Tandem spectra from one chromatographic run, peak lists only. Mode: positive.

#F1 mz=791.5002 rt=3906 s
  436.503=999
  651.645=540
  668.785=499
  607.692=475
  418.473=461
  774.848=391
  435.525=296
  775.613=248
  184.137=173
  322.105=168
  417.503=151
  762.636=95
  773.939=91
  749.627=78
  606.754=69
  612.873=57
  323.102=54
  605.768=53
  560.783=50
  756.931=50
  733.783=49
  736.666=40
  662.568=30
  734.765=29
  362.429=28
  714.989=28
  520.603=26
  186.084=26

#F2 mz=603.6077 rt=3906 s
  603.600=999
  109.101=914
  123.117=822
  137.133=702
  95.086=684
  97.101=489
  111.117=422
  151.148=366
  165.164=258
  121.102=206
  183.138=201
  135.117=184
  125.133=183
  585.599=179
  179.180=176
  113.060=169
  149.133=158
  165.128=151
  137.096=138
  155.107=138
  163.148=137
  107.086=124
  179.143=123
  141.091=109
  189.164=109
  193.195=107
  207.174=104
  151.112=98

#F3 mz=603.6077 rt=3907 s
  585.715=999
  463.542=143
  477.509=131
  519.602=125
  435.469=117
  449.460=109
  567.685=107
  407.415=105
  505.566=96
  393.385=93
  421.467=90
  379.419=90
  351.345=82
  365.415=82
  491.589=81
  533.667=80
  547.594=72
  501.602=61
  309.328=60
  337.394=59
  586.643=55
  545.586=53
  323.365=53
  487.669=47
  557.632=45
  584.850=41
  295.356=36
  431.489=36

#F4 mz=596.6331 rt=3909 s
  579.660=999
  578.716=613
  201.088=437
  561.662=300
  296.360=224
  268.249=180
  297.253=146
  324.343=117
  267.301=114
  173.087=113
  295.258=111
  521.601=105
  543.687=99
  577.833=87
  560.626=73
  323.346=68
  325.321=66
  538.591=65
  328.344=60
  219.147=59
  300.339=58
  240.231=55
  520.731=55
  269.279=53
  301.326=48
  145.067=44
  580.329=43
  533.799=38

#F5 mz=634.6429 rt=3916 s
  265.273=999
  264.269=707
  266.276=342
  283.283=235
  282.280=173
  253.273=129
  252.269=103
  616.635=96
  284.286=87
  268.301=64
  254.276=40
  369.393=34
  95.086=26
  370.397=22
  121.102=21

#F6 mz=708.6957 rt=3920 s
  650.732=999
  691.761=853
  632.781=698
  690.814=547
  652.603=484
  653.632=381
  673.746=250
  621.953=184
  663.515=144
  675.707=97
  409.464=92
  651.790=76
  674.849=75
  689.782=70
  603.755=68
  645.981=68
  655.928=67
  676.930=64
  698.912=62
  407.449=61
  466.449=56
  692.759=55
  379.313=54
  467.665=52
  393.426=52
  620.921=51
  576.915=45
  456.778=43

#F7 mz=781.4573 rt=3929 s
  407.440=999
  389.441=390
  764.406=298
  340.038=145
  763.262=46
  656.760=21

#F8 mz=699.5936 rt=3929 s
  429.371=999
  681.633=514
  357.320=466
  375.314=149
  269.323=48
  447.429=31
  385.347=29

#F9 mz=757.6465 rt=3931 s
  739.848=999
  672.854=594
  699.765=590
  738.955=207
  697.866=163
  640.861=147
  721.910=117
  698.793=96
  711.904=96
  740.919=93
  616.727=85
  701.864=63
  505.400=62
  644.723=61
  657.859=53
  683.921=52
  184.207=50
  429.071=44
  645.702=43
  722.739=41
  626.886=38
  720.860=37
  655.934=32
  503.214=32
  281.121=31
  681.465=30
  631.777=29
  725.946=28

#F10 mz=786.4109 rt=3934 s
  183.993=999
  448.382=520
  768.874=425
  767.893=295
  726.720=148
  392.329=110
  699.741=83
  725.801=75
  474.540=73
  727.626=73
  339.337=71
  749.894=49
  769.771=43
  728.760=36
  395.396=35
  601.726=35
  645.692=34
  684.797=30
  522.599=28
  476.519=27
  698.735=27
  695.794=23
  390.453=23
  743.425=22
  364.240=21
  420.391=21
  669.712=21
  688.775=20

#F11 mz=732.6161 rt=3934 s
  184.073=999
  120.996=673
  102.985=151
  193.017=129
  125.000=22
  97.101=21

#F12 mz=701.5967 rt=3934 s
  105.001=999
  106.997=504
  106.004=153
  97.101=106
  111.117=39
  123.117=27
  109.102=25

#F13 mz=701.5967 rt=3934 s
  683.743=999
  431.348=836
  430.336=559
  359.263=321
  358.284=277
  429.328=195
  357.423=182
  683.120=150
  377.336=144
  376.390=105
  269.275=57
  375.402=48
  643.749=44
  665.800=42
  387.347=42
  641.776=39
  270.279=36
  684.783=33
  681.938=31
  432.331=28
  449.446=25
  642.779=20
  326.330=20

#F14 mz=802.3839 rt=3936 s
  184.075=999
  783.930=502
  661.674=492
  784.879=280
  759.753=118
  742.953=84
  741.963=83
  184.984=70
  758.360=65
  743.904=51
  745.903=49
  769.950=42
  744.771=38
  714.875=30
  756.844=30
  770.931=29
  549.552=27
  565.600=27
  760.695=26
  617.754=25
  754.928=24
  712.731=23
  671.746=23
  739.826=21
  756.024=21

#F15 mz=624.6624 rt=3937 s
  356.437=999
  300.343=731
  606.748=421
  324.393=76
  605.803=67
  607.695=59
  357.331=41
  328.405=40
  338.407=38
  588.740=34
  267.262=32
  325.357=32
  296.321=32
  268.266=31
  301.293=25
  589.773=24

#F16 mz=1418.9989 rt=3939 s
  1401.403=999
  1359.422=440
  1358.598=257
  843.175=247
  1175.378=231
  1024.114=207
  821.432=198
  1077.128=198
  569.625=194
  844.510=184
  1392.459=179
  1285.456=178
  873.627=175
  1267.226=172
  845.756=171
  819.281=164
  554.376=161
  364.015=147
  747.693=144
  1066.352=140
  579.044=136
  1245.418=132
  1302.268=131
  1098.234=126
  1383.368=125
  825.607=122
  1385.512=121
  481.529=120

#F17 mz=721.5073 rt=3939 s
  397.275=999
  184.073=586
  185.078=48
  347.292=43

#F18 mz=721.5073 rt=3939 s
  397.314=999
  703.775=55
  702.871=48
  704.737=45
  184.019=34
  398.241=33

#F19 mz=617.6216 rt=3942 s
  599.669=999
  365.355=133
  407.397=133
  323.311=114
  435.438=109
  351.314=108
  393.402=104
  581.612=103
  337.280=101
  421.450=100
  491.567=100
  295.251=99
  309.304=99
  379.352=98
  477.490=94
  533.570=93
  267.214=92
  561.592=87
  547.602=85
  449.485=81
  571.647=77
  281.240=74
  519.581=74
  505.660=67
  559.578=65
  239.174=61
  543.702=57
  253.164=57

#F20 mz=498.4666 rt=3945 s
  498.468=999
  269.303=6
  479.540=6
  268.301=6

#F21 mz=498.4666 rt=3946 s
  479.718=999

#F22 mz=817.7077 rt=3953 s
  184.041=999
  799.838=364
  185.006=146
  676.664=100
  186.035=47
  757.690=41
  800.829=33
  759.964=21
  799.014=21

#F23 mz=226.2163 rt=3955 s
  167.169=999
  166.121=411
  86.116=351
  100.122=278
  141.108=269
  208.155=264
  150.131=235
  123.138=126
  168.205=88
  155.156=69
  184.170=55
  154.182=55
  169.143=47
  198.130=34
  72.070=33
  135.982=31
  193.215=24
  191.064=21

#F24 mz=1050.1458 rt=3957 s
  525.581=999
  524.577=496
  526.584=494
  268.301=22

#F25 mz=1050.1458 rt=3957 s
  525.682=999
  524.733=521
  526.650=480
  527.380=21

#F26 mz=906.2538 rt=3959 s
  355.070=999
  359.029=909
  221.085=557
  299.062=547
  149.045=515
  225.043=413
  239.095=412
  341.018=401
  184.073=380
  285.010=372
  281.052=312
  429.090=269
  415.037=176
  167.056=145
  400.985=123
  344.977=110
  418.996=96
  475.005=44
  295.105=37
  266.998=33
  185.077=30
  227.021=22
  223.064=20
  489.057=20

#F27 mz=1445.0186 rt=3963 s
  1426.318=999
  1385.456=804
  1427.599=704
  871.669=675
  1426.926=671
  1384.422=654
  1351.681=616
  1098.174=536
  1178.764=500
  856.367=467
  898.801=441
  895.730=438
  870.531=437
  1085.231=437
  827.548=433
  1355.667=431
  1405.835=429
  643.350=421
  1428.503=408
  1194.049=402
  984.949=382
  1188.906=372
  1254.994=368
  1300.333=361
  938.904=360
  1011.844=357
  970.163=355
  1186.890=353

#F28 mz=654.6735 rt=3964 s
  636.657=999
  598.447=178
  115.076=144
  285.299=126
  284.295=110
  369.393=59
  303.308=58
  267.288=49
  618.649=48
  523.562=46
  286.302=46
  302.305=35
  97.065=32
  266.285=32
  109.102=27
  370.396=26
  368.391=26
  635.689=24
  95.086=24
  97.102=22
  304.314=21

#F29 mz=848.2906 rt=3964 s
  184.073=999
  221.084=839
  225.043=738
  149.045=570
  239.095=546
  299.062=346
  295.104=214
  222.085=190
  281.051=188
  167.056=163
  223.081=156
  227.039=152
  226.043=142
  241.091=139
  240.096=138
  300.062=118
  301.059=114
  355.071=93
  296.104=87
  283.049=76
  151.042=76
  185.078=74
  150.044=71
  297.099=65
  356.072=52
  369.122=48
  371.123=47
  209.012=46

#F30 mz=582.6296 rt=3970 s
  564.641=999
  565.549=927
  563.708=436
  298.338=171
  547.613=169
  527.455=161
  546.549=153
  550.639=142
  522.407=140
  524.607=130
  326.401=124
  523.516=110
  526.656=106
  301.378=102
  329.351=97
  282.247=78
  269.241=76
  525.482=71
  538.631=65
  340.155=59
  356.360=58
  497.572=57
  325.319=57
  284.354=57
  296.267=56
  228.141=56
  397.105=55
  535.742=53

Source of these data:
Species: Homo sapiens
Acquired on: LTQ Orbitrap Velos
Study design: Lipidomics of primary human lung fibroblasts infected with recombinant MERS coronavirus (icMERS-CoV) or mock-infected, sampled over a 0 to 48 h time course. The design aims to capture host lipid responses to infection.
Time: 24 h
Treatment: mock infection (control)
Method: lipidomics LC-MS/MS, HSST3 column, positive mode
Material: primary lung fibroblasts
Project: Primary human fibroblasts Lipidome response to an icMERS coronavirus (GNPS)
